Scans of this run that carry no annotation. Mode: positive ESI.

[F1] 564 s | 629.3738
123.0177 [15%]
132.9636 [14%]
175.0172 [14%]
181.0653 [9%]
184.8709 [10%]
191.0090 [10%]
237.0874 [13%]
319.1431 [11%]
322.9984 [9%]
361.2156 [10%]
429.0974 [9%]
449.3164 [9%]
627.3118 [13%]
629.3698 [100%]

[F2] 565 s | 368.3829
79.0224 [5%]
80.9184 [9%]
111.0891 [5%]
123.0155 [9%]
179.0854 [7%]
181.0728 [7%]
195.0797 [10%]
197.0602 [10%]
237.0938 [11%]
253.0987 [5%]
309.1309 [7%]
321.1581 [5%]
334.3114 [5%]
368.3802 [100%]

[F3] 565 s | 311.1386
80.9197 [13%]
111.0521 [20%]
113.0301 [13%]
123.0175 [18%]
135.0941 [17%]
137.0365 [17%]
179.1642 [15%]
181.0682 [33%]
223.0783 [12%]
237.0603 [12%]
251.0646 [12%]
309.1107 [15%]
309.1501 [18%]
311.1379 [100%]

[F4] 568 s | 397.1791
80.9208 [12%]
149.0767 [11%]
158.9447 [13%]
174.0361 [13%]
179.0453 [16%]
211.0853 [14%]
255.0979 [13%]
330.9882 [15%]
339.1219 [14%]
377.1791 [13%]
394.2285 [13%]
395.1579 [33%]
395.2013 [36%]
397.1768 [100%]

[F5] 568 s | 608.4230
151.0581 [23%]
187.0160 [16%]
226.9351 [23%]
275.8780 [18%]
323.1693 [19%]
335.1719 [21%]
345.1504 [21%]
381.1785 [24%]
439.1510 [15%]
440.2829 [17%]
447.2330 [19%]
605.3334 [20%]
605.3755 [16%]
608.4171 [100%]

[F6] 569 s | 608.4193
128.9273 [6%]
190.8858 [6%]
209.0679 [8%]
216.9087 [8%]
223.0774 [8%]
237.0913 [7%]
274.1096 [7%]
361.2254 [6%]
524.8302 [6%]
605.4117 [10%]
605.4774 [7%]
606.4052 [13%]
606.6879 [6%]
608.4175 [100%]

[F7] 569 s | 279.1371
80.9182 [37%]
82.9147 [36%]
95.0197 [41%]
99.0138 [100%]
115.0532 [39%]
123.0119 [56%]
134.0793 [51%]
190.1065 [62%]
221.2094 [54%]
223.1117 [49%]
236.0357 [47%]
238.0930 [53%]
277.0856 [48%]
277.1421 [80%]

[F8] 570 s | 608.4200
123.0190 [5%]
191.0508 [6%]
197.0595 [3%]
281.1199 [4%]
318.1676 [3%]
329.1489 [7%]
341.1412 [4%]
379.1512 [4%]
485.2634 [3%]
502.0128 [4%]
605.1771 [4%]
605.4243 [8%]
605.4692 [3%]
608.4203 [100%]

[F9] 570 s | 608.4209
80.9160 [8%]
144.9994 [6%]
210.0682 [5%]
223.0765 [5%]
253.0930 [6%]
267.0467 [6%]
295.1495 [5%]
323.1336 [6%]
375.1869 [5%]
441.1667 [5%]
472.1168 [4%]
542.7916 [4%]
605.2775 [6%]
608.4169 [100%]

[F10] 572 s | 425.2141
80.9164 [25%]
82.9155 [17%]
90.9535 [13%]
123.0147 [21%]
137.0393 [13%]
169.0290 [18%]
177.0707 [21%]
256.8215 [13%]
267.1327 [14%]
293.1623 [18%]
365.1465 [15%]
366.1949 [15%]
423.1929 [78%]
425.2107 [100%]

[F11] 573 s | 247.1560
80.9164 [4%]
124.0620 [100%]
125.0650 [13%]
148.0643 [8%]
149.0679 [3%]
165.0949 [3%]
189.0944 [6%]
247.1525 [12%]

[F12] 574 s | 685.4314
152.9949 [51%]
165.0305 [58%]
176.9966 [55%]
187.0884 [51%]
216.9043 [63%]
267.1055 [64%]
336.1318 [78%]
346.1610 [54%]
401.1555 [61%]
424.2892 [56%]
473.0403 [53%]
600.8066 [53%]
682.9835 [49%]
683.3083 [100%]

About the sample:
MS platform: maXis
Run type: blank
Project: 20200205 FecalKit LCMS Evaluation
Tags: fecal, swabs
Repository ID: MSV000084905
